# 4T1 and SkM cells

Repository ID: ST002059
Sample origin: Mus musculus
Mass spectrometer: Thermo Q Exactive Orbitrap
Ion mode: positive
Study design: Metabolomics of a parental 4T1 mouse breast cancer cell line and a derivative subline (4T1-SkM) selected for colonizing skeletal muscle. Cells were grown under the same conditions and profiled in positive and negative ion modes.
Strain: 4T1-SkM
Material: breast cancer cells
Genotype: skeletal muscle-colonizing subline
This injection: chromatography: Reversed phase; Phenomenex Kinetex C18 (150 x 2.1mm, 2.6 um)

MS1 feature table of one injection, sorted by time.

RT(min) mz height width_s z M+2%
0.60 90.507 2.1e5 3 - -
0.60 101.025 2.0e5 2 - -
0.60 71.029 1.9e5 3 - -
0.60 113.017 1.9e5 2 - -
0.60 74.530 1.8e5 2 - -
0.60 131.534 1.8e5 3 - -
0.60 140.996 1.7e5 2 - -
0.60 155.987 1.7e5 2 - -
0.60 190.979 1.6e5 2 - -
0.60 74.032 1.5e5 2 - -
0.60 91.505 1.2e5 2 - -
0.60 116.972 1.1e5 3 - -
0.60 84.038 1.1e5 2 - -
0.60 276.897 1.1e5 2 - -
0.60 98.016 1.1e5 2 - -
0.60 233.966 1.1e5 2 - -
0.60 118.967 9.4e4 1 - -
0.60 119.014 8.6e4 3 - -
0.60 165.051 7.2e4 2 - -
0.60 226.012 6.8e4 1 - -
0.60 224.995 6.8e4 2 - -
0.60 107.040 6.8e4 1 - -
0.60 192.976 6.7e4 2 - -
0.60 135.970 6.2e4 3 - -
0.60 162.967 5.7e4 2 - -
0.60 144.024 5.5e4 2 - -
0.60 130.086 4.2e5 3 - -
0.60 114.558 3.6e5 3 - -
0.60 217.989 2.4e5 2 - -
0.61 170.961 1.8e5 3 - -
0.61 270.977 4.7e5 1 - -
0.61 147.162 2.7e5 2 - -
0.61 168.147 2.6e5 1 - -
0.61 156.077 1.6e5 2 - -
0.61 191.077 1.3e5 2 - -
0.61 132.987 1.0e5 3 - -
0.62 301.141 1.8e5 4 - -
0.62 140.068 1.7e5 2 - -
0.62 193.131 1.1e5 3 - -
0.62 554.855 2.7e5 1 - -
